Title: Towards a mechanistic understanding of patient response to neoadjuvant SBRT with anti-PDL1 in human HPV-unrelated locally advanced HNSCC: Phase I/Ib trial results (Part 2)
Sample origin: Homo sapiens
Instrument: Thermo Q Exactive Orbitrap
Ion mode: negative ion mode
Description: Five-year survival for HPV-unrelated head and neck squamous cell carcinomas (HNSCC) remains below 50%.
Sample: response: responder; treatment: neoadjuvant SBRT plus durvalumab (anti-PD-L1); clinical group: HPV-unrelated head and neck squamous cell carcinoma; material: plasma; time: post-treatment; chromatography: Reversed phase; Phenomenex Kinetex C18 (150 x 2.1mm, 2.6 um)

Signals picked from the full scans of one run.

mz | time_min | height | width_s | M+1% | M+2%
174.955 | 0.32 | 5.3e5 | 28 | 3 | 1
348.997 | 0.55 | 2.4e6 | 5 | 13 | 14
313.065 | 0.55 | 6.7e5 | 2 | - | -
677.040 | 0.55 | 3.2e5 | 2 | - | -
344.005 | 0.55 | 3.0e5 | 2 | - | -
347.003 | 0.55 | 7.5e6 | 3 | - | -
639.094 | 0.55 | 1.1e6 | 3 | - | -
258.016 | 0.55 | 6.3e5 | 5 | - | -
678.039 | 0.55 | 3.1e5 | 2 | 50 | 18
268.081 | 0.55 | 2.4e5 | 2 | - | -
252.067 | 0.55 | 2.3e5 | 2 | 22 | -
931.184 | 0.55 | 2.0e5 | 2 | 86 | 64
970.131 | 0.55 | 2.0e5 | 4 | 74 | -
348.000 | 0.56 | 7.7e6 | 3 | - | -
173.496 | 0.56 | 1.7e6 | 3 | - | -
640.092 | 0.56 | 1.3e6 | 3 | 49 | 17
88.038 | 0.56 | 3.2e5 | 2 | - | -
345.002 | 0.56 | 2.7e5 | 4 | - | -
449.152 | 0.56 | 1.9e5 | 2 | - | -
391.009 | 0.56 | 3.5e5 | 5 | - | -
224.072 | 0.56 | 2.9e5 | 3 | - | -
583.174 | 0.57 | 8.5e6 | 3 | 21 | 5
913.212 | 0.57 | 2.1e6 | 3 | 34 | -
246.085 | 0.57 | 3.0e5 | 3 | - | -
174.496 | 0.57 | 2.3e5 | 4 | - | -
130.031 | 0.57 | 2.2e5 | 3 | - | -
581.158 | 0.57 | 2.1e5 | 3 | - | -
294.091 | 0.58 | 1.3e6 | 3 | - | -
217.082 | 0.58 | 2.6e5 | 3 | - | -
290.668 | 0.58 | 2.0e5 | 2 | - | -
291.495 | 0.59 | 2.2e5 | 4 | - | -
86.023 | 0.59 | 1.5e6 | 3 | - | -
291.083 | 0.60 | 7.0e8 | 3 | 11 | 2
272.065 | 0.60 | 2.3e6 | 3 | - | -
273.073 | 0.60 | 1.9e6 | 3 | 14 | -
88.039 | 0.60 | 8.0e5 | 3 | - | -
159.113 | 0.60 | 6.2e5 | 3 | - | -
75.007 | 0.60 | 5.3e5 | 4 | - | -
255.047 | 0.60 | 2.0e5 | 2 | - | -
164.010 | 0.60 | 4.1e8 | 2 | 11 | -
145.037 | 0.60 | 1.2e8 | 3 | 2 | -
329.030 | 0.60 | 8.0e7 | 2 | 9 | 2
156.022 | 0.60 | 4.4e7 | 2 | 15 | -
123.042 | 0.60 | 4.0e7 | 3 | 1 | -
313.053 | 0.60 | 3.4e7 | 2 | 17 | 13
191.019 | 0.60 | 2.7e7 | 2 | 7 | 2
96.959 | 0.60 | 2.5e7 | 2 | - | -
389.050 | 0.60 | 2.1e7 | 2 | 10 | 3
145.538 | 0.60 | 1.2e7 | 3 | 1 | -
261.073 | 0.60 | 1.0e7 | 2 | 7 | -
166.007 | 0.60 | 9.1e6 | 2 | 12 | -
284.033 | 0.60 | 7.9e6 | 2 | 9 | -
143.081 | 0.60 | 7.7e6 | 3 | 6 | -
157.020 | 0.60 | 6.2e6 | 1 | 10 | -
621.121 | 0.60 | 5.5e6 | 4 | 26 | 6
187.071 | 0.60 | 5.3e6 | 3 | 8 | -
172.997 | 0.60 | 4.7e6 | 2 | - | -
123.543 | 0.60 | 4.2e6 | 3 | - | -
247.093 | 0.60 | 3.0e6 | 3 | 11 | -
114.055 | 0.60 | 2.6e6 | 3 | 10 | -
101.047 | 0.60 | 2.6e6 | 3 | - | -
165.008 | 0.60 | 2.5e6 | 2 | 14 | -
157.097 | 0.60 | 2.2e6 | 3 | 7 | -
158.105 | 0.60 | 2.2e6 | 3 | 6 | -
201.087 | 0.60 | 2.2e6 | 2 | 10 | -
174.040 | 0.60 | 2.2e6 | 2 | 7 | -
605.142 | 0.60 | 2.0e6 | 3 | 37 | 18
116.034 | 0.60 | 1.8e6 | 2 | - | -
289.068 | 0.60 | 1.8e6 | 2 | 8 | -
173.995 | 0.60 | 1.7e6 | 5 | - | -
333.023 | 0.60 | 1.6e6 | 2 | 12 | -
190.035 | 0.60 | 1.6e6 | 2 | - | -
951.158 | 0.60 | 1.4e6 | 2 | 31 | -
268.055 | 0.60 | 1.2e6 | 2 | - | -
112.936 | 0.60 | 1.1e6 | 2 | - | -
98.954 | 0.60 | 1.0e6 | 2 | - | -
202.095 | 0.60 | 8.3e5 | 3 | - | -
158.045 | 0.60 | 8.3e5 | 3 | - | -
100.039 | 0.60 | 8.0e5 | 3 | - | -
405.028 | 0.60 | 7.7e5 | 2 | - | -
168.005 | 0.60 | 7.2e5 | 2 | - | -
352.997 | 0.60 | 6.6e5 | 2 | - | -
254.993 | 0.60 | 6.4e5 | 3 | - | -
935.182 | 0.60 | 6.3e5 | 2 | 67 | 31
330.094 | 0.60 | 5.8e5 | 3 | - | -
305.098 | 0.60 | 5.3e5 | 2 | - | -
257.021 | 0.60 | 5.3e5 | 2 | - | -
171.076 | 0.60 | 5.3e5 | 2 | - | -
353.010 | 0.60 | 5.1e5 | 2 | - | -
256.001 | 0.60 | 4.4e5 | 2 | - | -
203.103 | 0.60 | 4.3e5 | 3 | - | -
228.990 | 0.60 | 4.1e5 | 3 | - | -
387.035 | 0.60 | 4.1e5 | 2 | - | -
183.516 | 0.60 | 4.0e5 | 2 | - | -
245.077 | 0.60 | 3.9e5 | 2 | - | -
212.958 | 0.60 | 3.8e5 | 2 | - | -
351.998 | 0.60 | 3.8e5 | 4 | - | -
173.499 | 0.60 | 3.7e5 | 4 | - | -
302.005 | 0.60 | 3.3e5 | 5 | - | -
269.009 | 0.60 | 3.2e5 | 2 | - | -
327.015 | 0.60 | 3.2e5 | 3 | - | -
189.087 | 0.60 | 3.2e5 | 3 | - | -
174.994 | 0.60 | 3.0e5 | 4 | - | -
272.033 | 0.60 | 2.9e5 | 2 | - | -
291.498 | 0.60 | 2.9e5 | 2 | - | -
283.025 | 0.60 | 2.7e5 | 3 | - | -
290.674 | 0.60 | 2.6e5 | 2 | - | -
184.985 | 0.60 | 2.6e5 | 2 | - | -
129.066 | 0.60 | 2.5e5 | 2 | - | -
176.001 | 0.60 | 2.5e5 | 2 | - | -
283.042 | 0.60 | 2.4e5 | 2 | - | -
130.050 | 0.60 | 2.4e5 | 2 | - | -
185.971 | 0.60 | 2.4e5 | 3 | - | -
260.011 | 0.60 | 2.4e5 | 4 | - | -
175.993 | 0.60 | 2.4e5 | 2 | - | -
101.548 | 0.60 | 2.4e5 | 3 | - | -
254.981 | 0.60 | 2.4e5 | 3 | - | -
94.039 | 0.60 | 2.3e5 | 2 | - | -
244.001 | 0.60 | 2.3e5 | 2 | - | -
256.014 | 0.60 | 2.2e5 | 2 | - | -
212.065 | 0.60 | 2.2e5 | 2 | - | -
271.025 | 0.60 | 2.2e5 | 4 | - | -
202.002 | 0.60 | 2.1e5 | 3 | - | -
228.075 | 0.60 | 2.1e5 | 3 | - | -
299.019 | 0.60 | 2.1e5 | 3 | - | -
240.990 | 0.60 | 2.0e5 | 3 | - | -
288.026 | 0.60 | 2.0e5 | 2 | - | -
197.000 | 0.60 | 2.0e5 | 2 | - | -
240.036 | 0.60 | 1.9e5 | 1 | - | -
169.976 | 0.60 | 1.9e5 | 3 | - | -
919.202 | 0.60 | 1.9e5 | 2 | - | -
98.963 | 0.60 | 1.8e5 | 1 | - | -
215.067 | 0.61 | 1.7e7 | 3 | 8 | -
233.077 | 0.61 | 8.3e6 | 2 | 8 | -
659.068 | 0.61 | 2.7e6 | 2 | 20 | -
329.532 | 0.61 | 1.9e6 | 2 | - | -
164.509 | 0.61 | 1.8e6 | 3 | - | -
643.090 | 0.61 | 1.4e6 | 2 | 29 | 17
173.008 | 0.61 | 9.7e5 | 2 | - | -
133.013 | 0.61 | 8.1e5 | 2 | - | -
111.007 | 0.61 | 7.6e5 | 2 | - | -
494.049 | 0.61 | 7.3e5 | 1 | 67 | -
101.023 | 0.61 | 6.0e5 | 2 | - | -
426.997 | 0.61 | 6.0e5 | 2 | - | -
486.059 | 0.61 | 5.9e5 | 1 | 46 | -
238.834 | 0.61 | 5.1e5 | 4 | - | -
129.018 | 0.61 | 5.1e5 | 2 | - | -
563.115 | 0.61 | 4.1e5 | 2 | - | -
240.042 | 0.61 | 3.9e5 | 2 | - | -
354.993 | 0.61 | 3.8e5 | 2 | - | -
897.234 | 0.61 | 3.4e5 | 3 | - | -
107.029 | 0.61 | 3.3e5 | 1 | - | -
97.958 | 0.61 | 2.4e5 | 2 | - | -
85.028 | 0.61 | 2.3e5 | 3 | - | -
147.029 | 0.61 | 2.3e5 | 3 | - | -
855.204 | 0.61 | 2.0e5 | 1 | - | -
663.059 | 0.61 | 1.9e5 | 1 | - | -
893.151 | 0.61 | 1.8e5 | 1 | - | -
141.066 | 0.61 | 1.8e5 | 2 | - | -
160.975 | 0.61 | 1.8e5 | 2 | - | -
719.091 | 0.61 | 3.0e5 | 2 | - | -
545.105 | 0.61 | 2.6e5 | 2 | - | -
476.083 | 0.62 | 3.2e5 | 1 | - | -
134.893 | 0.62 | 1.9e6 | 2 | - | -
427.007 | 0.62 | 1.6e6 | 1 | - | -
136.890 | 0.62 | 5.4e5 | 2 | - | -
757.043 | 0.62 | 2.6e5 | 1 | - | -
146.045 | 0.63 | 1.5e7 | 1 | 5 | 1
132.029 | 0.63 | 5.4e6 | 2 | 4 | -
179.055 | 0.63 | 2.7e6 | 1 | - | -
191.055 | 0.63 | 1.9e6 | 2 | - | -
195.050 | 0.63 | 1.8e6 | 1 | - | -
175.071 | 0.63 | 1.5e6 | 2 | - | -
203.067 | 0.63 | 1.2e6 | 1 | - | -
165.039 | 0.63 | 8.4e5 | 1 | - | -
144.868 | 0.63 | 7.6e5 | 1 | - | -
157.061 | 0.63 | 7.1e5 | 1 | - | -
274.105 | 0.63 | 6.1e5 | 1 | - | -
193.034 | 0.63 | 4.6e5 | 1 | - | -
229.082 | 0.63 | 3.5e5 | 3 | - | -
102.055 | 0.63 | 2.4e5 | 1 | - | -
135.894 | 0.63 | 2.3e5 | 2 | - | -
72.992 | 0.63 | 2.3e5 | 7 | - | -
185.056 | 0.63 | 2.1e5 | 2 | - | -
160.060 | 0.63 | 2.0e5 | 1 | - | -
96.968 | 0.63 | 2.8e7 | 1 | - | -
132.945 | 0.63 | 5.8e6 | 1 | - | -
78.958 | 0.63 | 4.5e6 | 1 | - | -
154.927 | 0.63 | 3.4e6 | 1 | - | -
313.065 | 0.63 | 2.7e6 | 1 | - | -
135.029 | 0.63 | 2.2e6 | 2 | - | -
134.942 | 0.63 | 2.1e6 | 1 | - | -
212.886 | 0.63 | 1.3e6 | 1 | - | -
351.012 | 0.63 | 1.3e6 | 1 | - | -
156.924 | 0.63 | 1.1e6 | 1 | - | -
149.044 | 0.63 | 1.0e6 | 1 | - | -
296.038 | 0.63 | 1.0e6 | 1 | - | -
239.016 | 0.63 | 9.6e5 | 2 | - | -
214.883 | 0.63 | 8.7e5 | 1 | - | -
130.888 | 0.63 | 8.0e5 | 1 | - | -
